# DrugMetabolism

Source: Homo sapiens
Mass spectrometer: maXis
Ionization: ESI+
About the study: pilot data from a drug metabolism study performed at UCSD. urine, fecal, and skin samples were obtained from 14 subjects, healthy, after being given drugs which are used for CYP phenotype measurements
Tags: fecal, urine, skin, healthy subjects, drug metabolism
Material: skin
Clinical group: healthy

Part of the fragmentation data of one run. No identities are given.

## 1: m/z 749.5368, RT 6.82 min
99.074 : 26;
108.081 : 43;
115.069 : 16;
117.088 : 92;
137.103 : 100;
157.119 : 21;
166.126 : 57;
175.132 : 40;
186.122 : 55;
195.150 : 26;
206.139 : 15;
214.144 : 14;
215.151 : 21;
224.169 : 15;
227.199 : 19;
233.176 : 26;
234.176 : 15;
244.163 : 18;
264.182 : 31;
269.248 : 22;
273.201 : 27;
302.202 : 33;
340.235 : 15;
447.289 : 18;
514.360 : 18;
523.382 : 16;
563.383 : 19;
737.497 : 28

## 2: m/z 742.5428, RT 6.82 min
87.037 : 12;
99.076 : 24;
101.090 : 18;
108.081 : 53;
115.073 : 28;
117.087 : 96;
118.091 : 10;
137.103 : 43;
157.119 : 27;
166.132 : 15;
175.130 : 100;
195.150 : 26;
204.161 : 11;
231.149 : 9;
233.174 : 85;
235.172 : 10;
253.194 : 9;
269.244 : 16;
291.216 : 26;
303.204 : 9;
349.263 : 27;
412.994 : 12;
425.292 : 10;
433.298 : 13;
542.255 : 9;
738.517 : 9;
739.592 : 26;
740.610 : 12

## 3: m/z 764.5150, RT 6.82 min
115.072 : 61;
117.087 : 52;
157.120 : 77;
175.138 : 71;
179.003 : 42;
232.104 : 41;
233.176 : 57;
253.146 : 46;
283.265 : 62;
284.267 : 57;
293.191 : 44;
298.192 : 46;
313.209 : 54;
337.103 : 42;
342.226 : 48;
358.055 : 56;
376.266 : 44;
389.262 : 58;
437.285 : 47;
496.333 : 67;
546.366 : 42;
550.893 : 42;
628.401 : 42;
675.597 : 42;
698.486 : 60;
698.975 : 49;
762.552 : 100;
762.881 : 66

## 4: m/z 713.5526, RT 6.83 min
108.082 : 6;
115.106 : 7;
117.088 : 22;
173.147 : 19;
185.140 : 8;
215.146 : 7;
233.174 : 10;
243.180 : 9;
280.233 : 7;
289.231 : 9;
302.204 : 7;
359.255 : 11;
365.137 : 6;
369.254 : 6;
405.349 : 6;
409.269 : 6;
505.344 : 10;
563.383 : 16;
677.433 : 9;
710.027 : 7;
710.516 : 26;
710.832 : 10;
711.013 : 10;
711.127 : 11;
711.477 : 7;
711.520 : 17;
711.578 : 29;
713.550 : 100

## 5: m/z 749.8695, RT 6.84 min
99.074 : 25;
101.092 : 30;
115.069 : 46;
117.087 : 97;
137.103 : 99;
157.121 : 45;
159.131 : 18;
166.126 : 22;
175.132 : 53;
186.120 : 24;
195.146 : 37;
206.130 : 25;
215.147 : 40;
224.170 : 20;
233.173 : 100;
244.162 : 30;
259.851 : 21;
291.215 : 46;
302.205 : 33;
427.287 : 17;
447.292 : 19;
505.341 : 38;
541.387 : 23;
543.382 : 18;
563.372 : 35;
564.378 : 20;
679.450 : 17;
737.498 : 18

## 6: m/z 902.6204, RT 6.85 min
101.067 : 3;
115.071 : 4;
183.056 : 4;
185.111 : 5;
215.145 : 5;
225.057 : 3;
230.161 : 3;
264.185 : 3;
283.263 : 6;
302.193 : 3;
363.261 : 3;
373.097 : 3;
448.303 : 3;
468.117 : 3;
632.538 : 3;
647.028 : 3;
869.686 : 3;
874.097 : 5;
881.895 : 4;
898.613 : 3;
899.129 : 3;
899.285 : 3;
899.631 : 8;
899.688 : 4;
900.140 : 17;
900.656 : 7;
901.106 : 4;
902.620 : 100

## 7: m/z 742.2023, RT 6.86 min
87.040 : 21;
99.077 : 16;
101.094 : 23;
115.069 : 17;
117.086 : 100;
118.093 : 25;
133.082 : 20;
137.103 : 46;
157.121 : 11;
166.127 : 23;
173.116 : 14;
175.131 : 78;
176.134 : 17;
195.153 : 18;
224.168 : 29;
227.123 : 13;
231.152 : 14;
233.175 : 90;
234.170 : 14;
269.245 : 13;
291.219 : 26;
313.272 : 14;
349.259 : 17;
365.144 : 11;
408.318 : 11;
483.356 : 14;
673.991 : 11;
739.598 : 21

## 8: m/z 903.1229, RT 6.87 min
81.065 : 3;
95.080 : 4;
99.047 : 3;
99.077 : 6;
157.104 : 3;
204.013 : 3;
244.163 : 3;
267.081 : 3;
380.790 : 3;
432.747 : 3;
505.330 : 3;
586.478 : 3;
634.134 : 3;
738.554 : 3;
866.797 : 3;
867.317 : 4;
868.179 : 3;
879.410 : 3;
883.002 : 4;
894.061 : 3;
900.123 : 4;
900.156 : 4;
900.534 : 3;
900.649 : 10;
901.007 : 5;
901.147 : 12;
901.615 : 39;
903.122 : 100

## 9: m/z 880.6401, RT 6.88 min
87.039 : 15;
99.076 : 15;
101.090 : 16;
108.083 : 15;
115.072 : 26;
117.085 : 42;
118.093 : 9;
133.085 : 9;
137.106 : 13;
157.121 : 9;
166.123 : 27;
173.118 : 18;
175.131 : 100;
176.132 : 12;
195.148 : 16;
204.152 : 37;
217.102 : 34;
233.174 : 34;
273.206 : 10;
291.223 : 25;
291.717 : 18;
300.724 : 11;
320.242 : 20;
367.266 : 18;
407.301 : 16;
433.299 : 9;
483.325 : 9;
795.531 : 14

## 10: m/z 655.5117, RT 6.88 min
154.092 : 3;
193.101 : 3;
197.119 : 3;
268.161 : 4;
279.240 : 4;
281.257 : 6;
337.103 : 53;
337.274 : 4;
338.108 : 72;
339.111 : 10;
345.052 : 4;
367.176 : 3;
373.229 : 4;
389.262 : 3;
391.199 : 4;
393.893 : 4;
407.017 : 3;
411.238 : 4;
411.364 : 3;
421.150 : 3;
440.372 : 4;
503.224 : 4;
538.424 : 3;
563.262 : 3;
575.370 : 3;
634.581 : 3;
653.340 : 3;
655.513 : 100

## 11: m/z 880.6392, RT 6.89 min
87.039 : 17;
99.077 : 39;
101.090 : 35;
108.082 : 48;
115.070 : 33;
117.088 : 62;
137.104 : 47;
157.124 : 23;
159.134 : 15;
166.127 : 38;
175.131 : 69;
195.151 : 16;
204.154 : 12;
231.156 : 15;
233.175 : 100;
262.192 : 39;
291.214 : 31;
320.242 : 13;
345.227 : 12;
349.260 : 22;
367.268 : 15;
407.299 : 14;
425.308 : 12;
465.340 : 14;
483.349 : 16;
541.395 : 20;
599.432 : 18;
600.449 : 14

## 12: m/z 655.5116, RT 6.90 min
81.064 : 3;
113.124 : 3;
167.101 : 4;
216.139 : 3;
233.062 : 3;
235.114 : 4;
283.268 : 5;
296.189 : 3;
309.280 : 4;
337.103 : 30;
338.107 : 51;
339.106 : 9;
340.109 : 3;
341.312 : 3;
344.238 : 3;
351.261 : 4;
415.168 : 3;
473.269 : 3;
476.013 : 4;
518.993 : 3;
573.460 : 3;
579.405 : 4;
621.089 : 3;
652.477 : 3;
652.557 : 4;
653.523 : 3;
653.578 : 4;
655.511 : 100

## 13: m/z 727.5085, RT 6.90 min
108.081 : 7;
123.098 : 6;
143.108 : 5;
224.167 : 4;
232.202 : 5;
243.161 : 4;
270.853 : 5;
272.194 : 5;
290.164 : 4;
310.282 : 4;
342.195 : 5;
412.156 : 4;
418.312 : 5;
496.276 : 5;
552.328 : 10;
563.399 : 4;
622.042 : 4;
664.464 : 5;
665.453 : 8;
686.446 : 5;
719.653 : 5;
724.514 : 4;
724.561 : 7;
725.036 : 8;
725.123 : 4;
725.148 : 6;
725.591 : 42;
727.511 : 100

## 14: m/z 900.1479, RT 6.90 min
99.077 : 53;
115.074 : 48;
133.089 : 27;
228.205 : 31;
253.141 : 26;
255.222 : 40;
283.266 : 47;
291.216 : 27;
331.212 : 40;
447.292 : 38;
503.324 : 28;
505.326 : 31;
505.368 : 33;
534.391 : 31;
564.388 : 27;
621.382 : 29;
621.434 : 29;
679.462 : 48;
702.493 : 39;
733.512 : 27;
795.553 : 59;
805.359 : 29;
853.585 : 37;
887.240 : 29;
891.629 : 37;
897.063 : 33;
897.708 : 34;
900.145 : 100

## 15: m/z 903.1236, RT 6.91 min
99.077 : 1;
117.086 : 3;
133.082 : 1;
157.119 : 1;
175.130 : 2;
235.153 : 1;
283.269 : 3;
331.215 : 1;
360.253 : 1;
433.249 : 1;
447.307 : 2;
562.366 : 1;
563.373 : 1;
621.415 : 2;
680.462 : 1;
719.480 : 1;
737.501 : 2;
738.499 : 1;
744.980 : 1;
770.029 : 1;
795.541 : 2;
796.510 : 1;
899.680 : 1;
900.148 : 5;
900.637 : 7;
901.143 : 7;
901.610 : 14;
903.122 : 100

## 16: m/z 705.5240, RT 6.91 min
99.076 : 9;
108.082 : 11;
115.108 : 29;
117.088 : 60;
118.091 : 7;
137.107 : 12;
166.121 : 14;
173.151 : 23;
174.139 : 11;
175.130 : 52;
177.138 : 9;
227.203 : 10;
231.199 : 12;
232.120 : 10;
232.202 : 8;
233.175 : 13;
267.184 : 10;
273.220 : 8;
290.151 : 10;
291.221 : 17;
329.194 : 7;
347.193 : 9;
365.137 : 100;
366.143 : 21;
409.273 : 14;
496.828 : 12;
525.328 : 7;
703.392 : 8

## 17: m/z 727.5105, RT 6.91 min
115.109 : 5;
179.066 : 4;
185.130 : 4;
214.153 : 4;
269.249 : 3;
274.136 : 2;
309.275 : 7;
337.064 : 3;
358.257 : 3;
427.242 : 5;
436.110 : 3;
439.195 : 3;
485.280 : 3;
551.325 : 4;
552.332 : 4;
553.327 : 3;
609.393 : 5;
628.527 : 3;
664.457 : 6;
705.079 : 3;
717.003 : 3;
724.275 : 3;
724.445 : 4;
725.023 : 11;
725.488 : 4;
725.542 : 16;
725.586 : 21;
727.507 : 100

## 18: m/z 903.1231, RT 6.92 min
99.077 : 1;
115.070 : 1;
147.044 : 1;
173.117 : 1;
175.127 : 2;
186.123 : 3;
214.030 : 1;
215.146 : 2;
233.176 : 1;
244.163 : 3;
273.185 : 3;
273.694 : 2;
283.263 : 2;
302.205 : 2;
309.285 : 1;
331.230 : 2;
528.384 : 1;
564.391 : 1;
621.429 : 1;
679.465 : 2;
680.467 : 1;
853.577 : 1;
891.634 : 1;
900.139 : 11;
900.644 : 14;
901.143 : 9;
901.613 : 12;
903.124 : 100

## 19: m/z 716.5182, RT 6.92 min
81.026 : 39;
101.094 : 18;
115.108 : 73;
117.087 : 40;
159.139 : 19;
173.151 : 100;
174.156 : 22;
175.136 : 24;
185.133 : 20;
214.152 : 70;
231.191 : 41;
233.171 : 24;
243.174 : 27;
244.182 : 16;
272.198 : 27;
272.697 : 15;
273.202 : 14;
289.238 : 13;
301.214 : 34;
349.258 : 15;
371.239 : 16;
429.282 : 17;
485.341 : 15;
546.370 : 13;
712.998 : 18;
713.544 : 36;
713.603 : 16;
714.561 : 23

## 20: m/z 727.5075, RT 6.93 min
108.078 : 3;
115.070 : 3;
115.108 : 2;
117.085 : 4;
173.148 : 3;
189.097 : 3;
215.149 : 2;
218.049 : 2;
243.174 : 2;
272.698 : 2;
282.259 : 2;
309.277 : 2;
337.113 : 3;
389.257 : 2;
607.409 : 2;
608.402 : 2;
659.475 : 2;
665.458 : 3;
679.497 : 2;
685.450 : 4;
686.438 : 2;
690.888 : 2;
717.518 : 2;
725.029 : 6;
725.490 : 2;
725.532 : 9;
725.583 : 9;
727.507 : 100

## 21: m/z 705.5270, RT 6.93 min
87.041 : 5;
87.094 : 6;
99.075 : 7;
101.088 : 6;
108.067 : 5;
115.072 : 8;
115.109 : 38;
116.111 : 7;
117.086 : 70;
157.119 : 16;
173.151 : 25;
174.147 : 6;
175.130 : 59;
203.094 : 8;
227.200 : 16;
233.174 : 26;
234.177 : 10;
271.165 : 5;
283.265 : 7;
291.219 : 9;
349.261 : 7;
365.136 : 100;
366.139 : 18;
415.268 : 5;
465.343 : 8;
467.309 : 5;
474.800 : 8;
702.641 : 8

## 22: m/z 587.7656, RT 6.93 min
79.060 : 10;
87.038 : 15;
99.078 : 10;
101.093 : 30;
108.082 : 100;
115.072 : 12;
115.109 : 9;
117.086 : 79;
121.096 : 13;
137.104 : 61;
159.134 : 13;
175.133 : 35;
176.136 : 13;
195.147 : 32;
233.174 : 50;
242.033 : 9;
291.015 : 9;
291.216 : 18;
292.224 : 9;
309.225 : 9;
325.300 : 10;
367.275 : 9;
407.307 : 15;
483.359 : 15;
505.986 : 9;
558.006 : 20;
575.418 : 12;
586.039 : 28

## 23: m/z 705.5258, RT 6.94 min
101.092 : 9;
108.080 : 17;
115.071 : 20;
115.108 : 56;
116.110 : 6;
117.087 : 100;
118.095 : 10;
137.102 : 7;
157.118 : 6;
159.136 : 6;
173.150 : 57;
175.132 : 58;
176.134 : 7;
193.778 : 11;
204.151 : 10;
231.194 : 12;
233.174 : 43;
234.181 : 7;
262.200 : 7;
269.256 : 6;
283.268 : 9;
291.211 : 21;
349.263 : 8;
365.139 : 63;
366.136 : 17;
703.419 : 7;
703.594 : 5;
705.520 : 6

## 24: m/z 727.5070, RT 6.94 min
115.108 : 5;
173.149 : 6;
175.134 : 1;
185.131 : 3;
215.163 : 1;
231.192 : 2;
243.182 : 3;
269.247 : 2;
272.199 : 2;
309.265 : 2;
330.235 : 2;
365.132 : 1;
385.116 : 2;
504.298 : 1;
552.333 : 2;
608.398 : 2;
665.454 : 3;
685.438 : 2;
713.899 : 1;
716.524 : 2;
723.578 : 2;
724.815 : 2;
725.029 : 7;
725.531 : 7;
725.572 : 6;
725.824 : 2;
725.983 : 2;
727.508 : 100

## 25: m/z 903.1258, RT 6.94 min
87.038 : 2;
115.072 : 1;
157.117 : 2;
175.130 : 3;
186.120 : 2;
206.132 : 1;
215.143 : 2;
273.186 : 1;
273.213 : 1;
283.268 : 5;
360.247 : 2;
506.330 : 2;
563.372 : 2;
728.018 : 1;
737.507 : 2;
738.499 : 1;
795.550 : 2;
823.490 : 1;
835.569 : 1;
853.585 : 2;
899.626 : 2;
900.149 : 8;
900.643 : 9;
900.807 : 1;
900.968 : 1;
901.155 : 6;
901.617 : 8;
903.126 : 100

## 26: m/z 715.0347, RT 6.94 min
81.026 : 22;
99.074 : 17;
115.074 : 11;
115.107 : 46;
117.086 : 43;
173.151 : 100;
173.177 : 9;
175.127 : 15;
185.132 : 39;
214.155 : 61;
231.192 : 42;
233.176 : 18;
243.177 : 44;
269.720 : 11;
272.200 : 26;
272.700 : 16;
289.239 : 12;
301.216 : 17;
301.719 : 9;
311.220 : 8;
349.257 : 9;
371.241 : 13;
429.282 : 18;
485.348 : 18;
487.317 : 13;
543.389 : 12;
619.453 : 9;
712.982 : 9

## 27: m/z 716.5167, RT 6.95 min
81.027 : 16;
101.091 : 13;
115.073 : 6;
115.108 : 82;
117.086 : 35;
173.152 : 100;
175.132 : 22;
185.132 : 36;
214.154 : 94;
215.151 : 11;
231.196 : 38;
233.175 : 23;
243.174 : 42;
272.198 : 27;
272.699 : 18;
273.203 : 7;
289.236 : 12;
301.217 : 25;
301.723 : 14;
330.238 : 10;
342.395 : 7;
347.286 : 7;
359.259 : 6;
405.321 : 8;
429.283 : 11;
485.345 : 6;
487.324 : 9;
545.370 : 7

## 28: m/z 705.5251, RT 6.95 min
87.039 : 7;
99.076 : 8;
101.092 : 17;
115.107 : 91;
116.108 : 11;
117.087 : 100;
118.091 : 8;
133.081 : 4;
137.102 : 5;
157.118 : 10;
159.134 : 5;
173.152 : 65;
174.146 : 12;
175.131 : 63;
176.135 : 8;
177.141 : 4;
195.796 : 4;
231.156 : 4;
231.192 : 17;
232.201 : 4;
233.175 : 44;
234.181 : 9;
252.148 : 6;
291.221 : 12;
349.261 : 8;
365.138 : 53;
366.140 : 6;
465.345 : 4

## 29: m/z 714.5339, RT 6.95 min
81.025 : 25;
101.092 : 6;
115.073 : 8;
115.108 : 59;
117.087 : 37;
173.152 : 77;
174.154 : 10;
175.133 : 19;
185.135 : 45;
214.155 : 100;
231.197 : 18;
233.174 : 33;
243.177 : 44;
272.198 : 35;
291.213 : 10;
301.215 : 11;
307.247 : 7;
311.221 : 11;
330.739 : 7;
347.274 : 11;
369.254 : 7;
371.239 : 10;
389.281 : 9;
429.282 : 20;
485.342 : 10;
487.319 : 6;
543.384 : 11;
710.599 : 7

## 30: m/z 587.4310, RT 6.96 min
87.039 : 32;
99.076 : 10;
108.082 : 100;
113.054 : 6;
115.070 : 12;
117.087 : 40;
137.105 : 41;
157.124 : 7;
175.133 : 31;
185.148 : 6;
195.142 : 7;
199.165 : 6;
204.149 : 13;
216.170 : 7;
227.198 : 17;
228.204 : 9;
231.151 : 8;
233.173 : 51;
258.183 : 6;
261.719 : 10;
310.225 : 7;
349.256 : 7;
367.263 : 7;
425.311 : 15;
434.288 : 7;
532.516 : 7;
558.020 : 20;
585.399 : 8
